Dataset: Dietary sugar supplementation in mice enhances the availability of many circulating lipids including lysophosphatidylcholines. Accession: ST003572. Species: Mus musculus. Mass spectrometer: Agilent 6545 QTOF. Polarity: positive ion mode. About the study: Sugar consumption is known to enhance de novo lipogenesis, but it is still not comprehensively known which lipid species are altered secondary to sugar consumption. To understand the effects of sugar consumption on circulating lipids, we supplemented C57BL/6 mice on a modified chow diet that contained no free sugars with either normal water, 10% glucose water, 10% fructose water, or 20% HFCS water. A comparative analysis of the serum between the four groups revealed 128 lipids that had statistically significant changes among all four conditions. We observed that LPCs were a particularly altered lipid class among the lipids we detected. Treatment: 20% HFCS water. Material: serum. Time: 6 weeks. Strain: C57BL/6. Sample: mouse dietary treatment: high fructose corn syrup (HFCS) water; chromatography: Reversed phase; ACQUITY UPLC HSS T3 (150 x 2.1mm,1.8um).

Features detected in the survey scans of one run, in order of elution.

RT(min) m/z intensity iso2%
1.46 347.2 4.2e2 -
1.46 208.2 4.0e2 -
1.46 289.1 1.2e3 -
1.46 358.2 9.8e2 -
1.46 303.1 8.1e2 -
1.46 342.2 5.4e2 -
1.46 341.2 5.2e2 -
1.46 181.2 5.1e2 -
1.46 260.2 4.4e2 -
1.46 311.2 3.8e2 -
1.47 231.1 1.0e3 -
1.47 233.2 9.1e2 -
1.47 314.2 6.9e2 -
1.47 246.1 6.7e2 -
1.47 164.0 5.9e2 -
1.47 267.1 5.6e2 -
1.48 233.1 8.8e2 -
1.48 345.1 3.9e2 -
1.49 242.9 9.2e2 -
1.49 188.2 4.5e2 -
1.50 177.1 7.4e2 -
1.50 467.3 4.3e2 -
1.51 153.1 1.7e3 -
1.51 300.7 1.1e3 -
1.51 264.9 7.8e2 -
1.51 462.8 6.9e2 -
1.51 184.2 6.2e2 -
1.51 434.8 7.5e2 -
1.51 330.2 6.5e2 -
1.51 504.9 3.6e2 -
1.52 513.4 2.0e3 -
1.52 440.9 1.1e3 -
1.52 236.2 9.2e2 -
1.52 297.2 9.1e2 -
1.52 245.1 9.0e2 -
1.52 253.2 7.8e2 -
1.52 203.1 7.3e2 -
1.52 384.2 6.6e2 -
1.52 209.1 4.9e2 -
1.52 444.3 4.5e2 -
1.52 312.2 4.3e2 -
1.52 311.2 4.1e2 -
1.52 660.8 4.0e2 -
1.52 416.3 3.4e2 -
1.52 868.6 3.3e2 -
1.52 186.2 3.3e2 -
1.53 340.2 8.3e2 -
1.53 504.3 6.0e2 -
1.53 428.3 4.9e2 -
1.53 430.3 4.2e2 -
1.53 435.3 4.0e2 -
1.53 179.2 3.8e2 -
1.54 1051.7 1.3e3 -
1.54 289.2 9.0e2 -
1.54 250.2 6.4e2 -
1.54 170.1 6.1e2 -
1.54 191.1 6.0e2 -
1.54 180.1 5.8e2 -
1.54 400.3 5.8e2 -
1.54 233.2 5.6e2 -
1.54 356.2 4.9e2 -
1.54 567.4 4.1e2 -
1.54 325.2 4.1e2 -
1.54 386.3 4.1e2 -
1.54 227.1 3.8e2 -
1.54 460.3 3.7e2 -
1.54 483.3 3.4e2 -
1.54 303.2 3.3e2 -
1.55 351.2 1.8e3 -
1.55 351.6 1.5e3 -
1.55 351.9 5.6e2 -
1.55 267.2 4.9e2 -
1.55 439.3 4.9e2 -
1.55 298.2 3.6e2 -
1.56 576.4 8.0e2 -
1.56 223.1 5.8e2 -
1.56 279.2 4.1e2 -
1.56 456.8 4.0e2 -
1.56 461.3 3.9e2 -
1.56 505.3 3.7e2 -
1.56 474.3 3.5e2 -
1.56 223.1 3.4e2 -
1.56 156.1 2.1e3 -
1.56 334.7 7.2e2 -
1.56 259.1 5.0e2 -
1.56 516.3 4.5e2 -
1.56 414.2 4.4e2 -
1.56 205.1 4.0e2 -
1.56 860.5 3.7e2 -
1.56 816.5 3.5e2 -
1.56 428.3 3.5e2 -
1.56 303.2 3.4e2 -
1.57 238.1 1.0e3 -
1.57 206.2 9.4e2 -
1.57 264.2 9.2e2 -
1.57 728.4 8.6e2 -
1.57 772.5 7.3e2 -
1.57 184.2 6.7e2 -
1.57 202.2 6.0e2 -
1.57 576.9 5.0e2 -
1.57 280.2 3.4e2 -
1.58 167.2 1.3e3 -
1.58 287.1 9.3e2 -
1.58 616.8 6.3e2 -
1.58 638.8 5.6e2 -
1.58 155.1 5.3e2 -
1.58 250.2 4.7e2 -
1.58 670.4 4.5e2 -
1.58 814.8 4.2e2 -
1.58 417.3 3.6e2 -
1.58 434.9 3.4e2 -
1.59 192.2 1.0e3 -
1.59 640.4 8.8e2 -
1.59 684.4 8.5e2 -
1.59 181.1 6.8e2 -
1.59 320.2 5.6e2 -
1.59 331.2 4.8e2 -
1.59 204.2 4.4e2 -
1.59 472.3 4.3e2 -
1.59 198.2 4.2e2 -
1.59 252.2 4.1e2 -
1.59 241.1 3.9e2 -
1.59 370.2 3.4e2 -
1.60 215.1 2.0e3 -
1.60 237.1 8.7e2 -
1.60 251.2 8.5e2 -
1.60 257.2 7.1e2 -
1.60 151.1 5.6e2 -
1.60 329.2 5.3e2 -
1.60 444.3 4.3e2 -
1.60 236.2 3.9e2 -
1.60 990.7 3.7e2 -
1.60 281.1 3.3e2 -
1.60 263.2 3.3e2 -
1.61 267.2 5.6e2 -
1.61 292.2 4.9e2 -
1.61 253.2 4.6e2 -
1.61 269.2 4.1e2 -
1.61 400.3 3.6e2 -
1.61 257.1 1.4e3 -
1.61 211.1 1.2e3 -
1.61 197.1 8.9e2 -
1.61 596.4 7.3e2 -
1.61 267.2 5.8e2 -
1.61 220.2 5.1e2 -
1.61 317.2 5.0e2 -
1.61 165.1 5.0e2 -
1.61 212.2 4.5e2 -
1.61 199.1 4.2e2 -
1.61 848.5 3.9e2 -
1.61 344.2 3.6e2 -
1.61 163.1 3.5e2 -
1.62 181.2 1.6e3 -
1.62 418.9 1.1e3 -
1.62 263.2 7.1e2 -
1.62 212.1 5.9e2 -
1.62 552.3 5.7e2 -
1.62 570.3 4.8e2 -
1.62 204.2 4.7e2 -
1.62 158.1 4.7e2 -
1.62 281.2 4.3e2 -
1.62 508.3 4.1e2 -
1.62 610.8 3.3e2 -
1.62 315.1 3.3e2 -
1.63 345.2 1.1e3 -
1.63 760.5 4.2e2 -
1.63 193.2 3.9e2 -
1.64 251.1 9.4e2 -
1.64 323.2 4.7e2 -
1.64 237.2 4.2e2 -
1.64 172.1 3.8e2 -
1.64 297.2 3.8e2 -
1.65 193.1 6.0e2 -
1.65 216.2 5.3e2 -
1.65 279.2 5.3e2 -
1.65 212.2 5.1e2 -
1.65 222.1 4.7e2 -
1.65 219.2 4.1e2 -
1.65 169.1 3.6e2 -
1.65 224.2 3.4e2 -
1.66 251.2 7.3e2 -
1.66 804.5 3.7e2 -
1.66 296.2 1.5e3 -
1.67 159.1 1.5e3 -
1.67 668.0 1.0e3 -
1.68 445.6 1.3e3 -
1.68 446.0 1.0e3 -
1.68 792.8 5.7e2 -
1.69 226.2 1.7e3 -
1.69 668.5 1.0e3 -
1.69 240.2 5.4e2 -
1.69 196.2 3.8e2 -
1.70 403.2 6.8e2 -
1.70 248.2 5.9e2 -
1.70 207.1 5.8e2 -
1.70 220.1 1.1e3 -
1.70 231.1 4.7e2 -
1.71 378.3 4.5e2 -
1.72 334.3 1.5e3 -
1.72 195.1 6.1e2 -
1.72 208.1 6.0e2 -
1.72 251.2 3.7e2 -
1.73 230.2 9.1e2 -
1.73 244.2 5.5e2 -
1.73 381.2 3.9e2 -
1.73 163.1 3.7e2 -
1.74 198.2 1.3e3 -
1.74 208.2 6.0e2 -
1.75 246.2 4.1e2 -
1.75 234.2 3.5e2 -
1.75 225.1 1.3e3 -
1.75 266.2 1.2e3 -
1.75 265.1 9.5e2 -
1.76 214.2 5.3e2 -
1.76 186.1 5.2e2 -
1.77 293.2 4.9e2 -
1.77 428.3 3.7e2 -
1.77 393.1 3.3e2 -
1.78 390.3 4.9e2 -
1.78 473.1 4.7e2 -
1.78 161.1 4.3e2 -
1.78 202.2 4.3e2 -
1.78 552.3 3.3e2 -
1.79 184.2 1.6e3 -
1.79 293.2 6.6e2 -
1.79 389.6 6.5e2 -
1.79 538.3 5.0e2 -
1.80 449.2 1.3e3 -
1.80 315.2 7.2e2 -
1.80 278.2 1.2e3 -
1.80 466.2 8.6e2 -
1.80 292.2 3.9e2 -
1.81 412.9 4.1e2 -
1.82 209.2 6.9e2 -
1.84 248.2 5.5e2 -
1.84 221.2 4.3e2 -
1.85 274.2 1.4e3 -
1.85 280.3 5.4e2 -
1.85 347.2 4.2e2 -
1.85 250.2 9.8e2 -
1.85 279.2 4.0e2 -
1.85 1496.6 3.4e2 -
1.86 193.2 1.1e3 -
1.86 197.2 8.1e2 -
1.86 257.2 6.4e2 -
1.86 240.2 4.2e2 -
1.87 357.2 6.5e2 -
1.87 209.2 4.9e2 -
1.87 369.3 4.8e2 -
1.88 713.4 2.0e3 -
1.88 239.2 1.1e3 -
1.88 373.2 1.0e3 -
1.88 166.1 5.1e2 -
1.88 251.2 3.9e2 -
1.89 163.1 2.0e3 -
1.89 261.1 1.9e3 -
1.89 175.1 1.1e3 -
1.89 398.3 1.0e3 -
1.89 512.3 6.6e2 -
1.89 447.3 6.0e2 -
1.89 968.8 5.7e2 -
1.90 211.2 9.1e2 -
1.90 236.2 5.7e2 -
1.90 513.3 4.2e2 -
1.90 219.1 5.8e2 -
1.91 368.3 1.4e3 -
1.91 351.2 1.1e3 -
1.91 660.4 4.5e2 -
1.91 223.2 4.0e2 -
1.92 425.3 1.0e3 -
1.92 586.3 4.1e2 -
1.93 418.2 5.0e2 -
1.93 241.2 4.9e2 -
1.93 848.5 3.5e2 -
1.94 283.1 6.2e2 -
1.94 371.2 6.0e2 -
1.94 250.2 4.3e2 -
1.95 246.2 1.1e3 -
1.95 623.4 9.0e2 -
1.95 391.2 5.3e2 -
1.95 462.3 4.0e2 -
1.95 527.3 3.9e2 -
1.95 177.1 3.6e2 -
1.95 508.2 9.1e2 -
1.95 793.4 7.5e2 -
1.95 533.3 6.8e2 -
1.95 645.4 5.1e2 -
1.96 159.1 1.1e3 -
1.96 622.4 9.0e2 -
1.97 811.3 2.0e3 -
1.97 513.3 1.3e3 -
1.97 505.3 1.1e3 -
1.97 219.2 9.2e2 -
1.97 445.2 6.7e2 -
1.97 189.1 5.9e2 -
1.97 223.2 5.4e2 -
1.98 203.1 1.1e3 -
1.98 163.1 1.0e3 -
1.98 185.1 8.3e2 -
1.98 579.9 7.0e2 -
1.98 601.9 6.4e2 -
1.98 231.1 5.0e2 -
1.98 157.1 4.8e2 -
1.99 158.2 9.6e2 -
1.99 623.9 5.3e2 -
2.00 601.4 8.1e2 -
2.00 233.1 4.2e2 -
2.00 446.2 1.7e3 -
2.00 513.3 1.3e3 -
2.00 1052.6 3.7e2 -
2.01 557.3 1.5e3 -
2.01 588.4 4.4e2 -
2.01 462.3 4.2e2 -
2.01 428.1 3.8e2 -
2.02 579.4 9.5e2 -
2.02 1008.6 5.7e2 -
2.02 279.1 5.7e2 -
2.03 446.3 1.1e3 -
2.03 557.9 6.8e2 -
2.03 327.2 4.6e2 -
2.04 491.3 1.7e3 -
2.04 964.6 9.6e2 -
2.04 535.8 9.6e2 -
2.04 456.3 8.4e2 -
2.04 251.1 5.4e2 -
2.04 427.3 5.2e2 -
2.04 792.8 5.0e2 -
2.04 245.2 5.4e2 -
2.05 469.3 1.5e3 -
2.05 920.6 1.5e3 -
2.05 513.8 8.6e2 -
2.06 491.8 9.2e2 -
2.07 309.1 8.1e2 -
2.07 409.3 5.8e2 -
2.07 438.8 3.5e2 -
2.08 267.2 6.2e2 -
2.08 483.4 4.6e2 -
2.09 513.3 1.5e3 -
2.09 535.3 1.4e3 -
2.09 469.8 8.5e2 -
2.09 425.8 4.3e2 -
2.09 921.6 7.6e2 -
2.09 254.2 4.0e2 -
2.09 278.2 3.9e2 -
2.10 876.5 2.1e3 -
2.10 447.3 1.5e3 -
2.10 386.3 7.3e2 -
2.10 470.3 3.7e2 -
2.10 303.2 3.7e2 -
2.11 253.2 7.2e2 -
2.11 572.4 4.0e2 -
2.12 247.2 7.4e2 -
2.12 292.2 4.2e2 -
2.12 258.2 3.8e2 -
2.12 444.3 3.3e2 -
2.13 226.2 6.8e2 -
2.13 214.2 4.6e2 -
2.14 357.2 8.2e2 -
2.14 877.5 1.2e3 -
2.14 528.9 9.1e2 -
2.14 1276.7 5.5e2 -
2.15 447.8 7.1e2 -
2.15 804.5 4.0e2 -
2.16 702.4 4.8e2 -
2.16 834.5 3.7e2 -
2.17 902.8 6.1e2 -
2.17 269.2 5.9e2 -
2.17 560.3 3.4e2 -
2.18 514.4 7.2e2 -
2.18 237.2 5.8e2 -
2.19 401.2 3.7e2 -
2.20 440.3 4.5e2 -
2.20 251.2 3.3e2 -
2.21 704.9 5.2e2 -
2.22 558.4 2.3e3 -
2.22 485.4 5.4e2 -
2.23 255.2 6.7e2 -
2.24 630.4 4.6e2 -
2.24 269.2 1.0e3 -
2.24 389.3 4.3e2 -
2.24 317.2 4.2e2 -
2.24 230.2 3.7e2 -
2.25 848.5 3.5e2 -
2.26 484.3 1.7e3 -
2.26 559.4 8.1e2 -
2.27 344.3 7.6e2 -
2.27 588.8 4.0e2 -
2.29 415.2 9.3e2 -
2.29 502.3 6.9e2 -
2.29 242.9 4.3e2 -
2.29 484.4 1.5e3 -
2.29 483.6 1.0e3 -
2.29 1122.7 7.1e2 -
2.30 524.3 1.7e3 -
2.30 725.0 1.2e3 -
2.30 614.4 3.4e2 -
2.32 272.3 1.5e3 -
2.32 748.8 1.3e3 -
2.32 225.2 4.7e2 -
2.33 499.3 1.0e3 -
